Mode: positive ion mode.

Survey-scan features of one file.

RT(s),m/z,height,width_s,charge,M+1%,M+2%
1046,136.025,9.1e0,6,-,-,-
1046,550.538,3.9e1,12,-,-,-
1046,688.670,2.9e1,4,-,-,-
1046,547.486,2.2e1,4,-,-,-
1046,537.514,1.9e1,4,-,-,-
1046,301.163,1.3e1,4,-,-,-
1046,529.455,1.0e1,4,-,-,-
1047,549.509,2.7e1,4,-,-,-
1047,599.529,2.4e1,9,-,-,-
1047,523.512,2.0e1,7,-,-,-
1047,102.093,1.8e1,10,-,-,-
1047,545.475,1.7e1,6,-,-,-
1047,751.522,1.5e1,10,-,-,-
1047,591.568,3.3e1,4,-,-,-
1047,519.462,1.7e1,5,-,-,-
1047,746.680,1.5e1,5,-,-,-
1047,742.704,1.4e1,2,-,-,-
1047,774.732,9.8e0,3,-,-,-
1048,672.637,3.1e1,5,-,-,-
1048,586.524,2.2e1,5,-,-,-
1048,724.693,2.1e1,4,-,-,-
1048,520.488,1.7e1,8,-,-,-
1048,111.021,1.2e1,5,-,-,-
1048,494.480,1.0e1,4,-,-,-
1048,503.445,1.0e1,5,-,-,-
1048,593.580,3.9e1,6,-,-,-
1048,182.195,3.6e1,9,-,-,-
1048,637.630,3.3e1,4,-,-,-
1048,694.672,3.3e1,4,-,-,-
1048,614.568,2.9e1,5,-,-,-
1048,551.533,2.2e1,7,-,-,-
1049,636.644,4.7e1,3,-,-,-
1049,552.555,4.4e1,14,-,-,-
1049,662.659,4.0e1,3,-,-,-
1049,538.528,3.4e1,8,-,-,-
1049,226.956,2.9e1,11,-,-,-
1049,265.971,2.5e1,5,-,-,-
1049,546.487,2.2e1,3,-,-,-
1049,555.548,1.8e1,9,-,-,-
1049,691.585,1.3e1,4,-,-,-
1049,229.142,1.2e1,5,-,-,-
1049,571.506,1.8e1,4,-,-,-
1049,687.669,1.5e1,4,-,-,-
1049,236.973,1.0e1,4,-,-,-
1050,590.561,3.9e1,5,-,-,-
1050,588.546,2.8e1,4,-,-,-
1050,158.967,2.3e1,12,-,-,-
1050,641.576,1.9e1,8,-,-,-
1050,498.519,1.6e1,3,-,-,-
1050,693.725,1.3e1,4,-,-,-
1050,500.527,1.1e1,3,-,-,-
1050,493.459,9.8e0,3,-,-,-
1050,676.655,4.3e1,3,-,-,-
1050,548.515,3.5e1,3,-,-,-
1050,540.546,3.1e1,5,-,-,-
1050,217.110,3.0e1,5,-,-,-
1050,443.341,2.2e1,5,-,-,-
1050,572.522,1.6e1,4,-,-,-
1051,596.608,4.8e1,4,-,-,-
1051,550.529,4.0e1,5,-,-,-
1051,577.554,2.3e1,3,-,-,-
1051,560.524,2.0e1,3,-,-,-
1051,646.627,4.6e1,11,-,-,-
1051,593.591,3.9e1,4,-,-,-
1051,621.607,3.1e1,5,-,-,-
1052,663.673,3.1e1,5,-,-,-
1052,511.499,1.5e1,3,-,-,-
1052,527.426,8.1e0,6,-,-,-
1052,607.605,4.5e1,4,-,-,-
1052,592.584,4.3e1,5,-,-,-
1052,618.597,3.7e1,7,-,-,-
1052,565.549,2.6e1,4,-,-,-
1052,583.612,2.0e1,5,-,-,-
1053,590.575,4.2e1,6,-,-,-
1053,650.647,4.1e1,4,-,-,-
1053,605.583,4.1e1,6,-,-,-
1053,610.635,3.9e1,5,-,-,-
1053,633.610,3.7e1,14,-,-,-
1053,696.665,2.8e1,4,-,-,-
1053,617.580,2.6e1,8,-,-,-
1053,666.696,2.5e1,9,-,-,-
1053,561.521,2.5e1,3,-,-,-
1053,339.346,2.3e1,3,-,-,-
1053,673.629,2.1e1,4,-,-,-
1053,597.619,1.9e1,5,-,-,-
1053,540.551,3.0e1,4,-,-,-
1054,644.618,3.4e1,6,-,-,-
1054,182.197,3.3e1,8,-,-,-
1054,706.711,2.8e1,4,-,-,-
1054,553.555,2.6e1,8,-,-,-
1054,112.087,1.2e1,4,-,-,-
1054,646.633,4.1e1,4,-,-,-
1054,182.194,4.0e1,3,-,-,-
1054,538.548,3.8e1,3,-,-,-
1054,615.554,2.5e1,4,-,-,-
1054,523.489,2.0e1,3,-,-,-
1054,681.634,1.9e1,6,-,-,-
1055,783.200,3.2e1,4,-,-,-
1055,537.527,1.8e1,6,-,-,-
1055,512.528,1.8e1,5,-,-,-
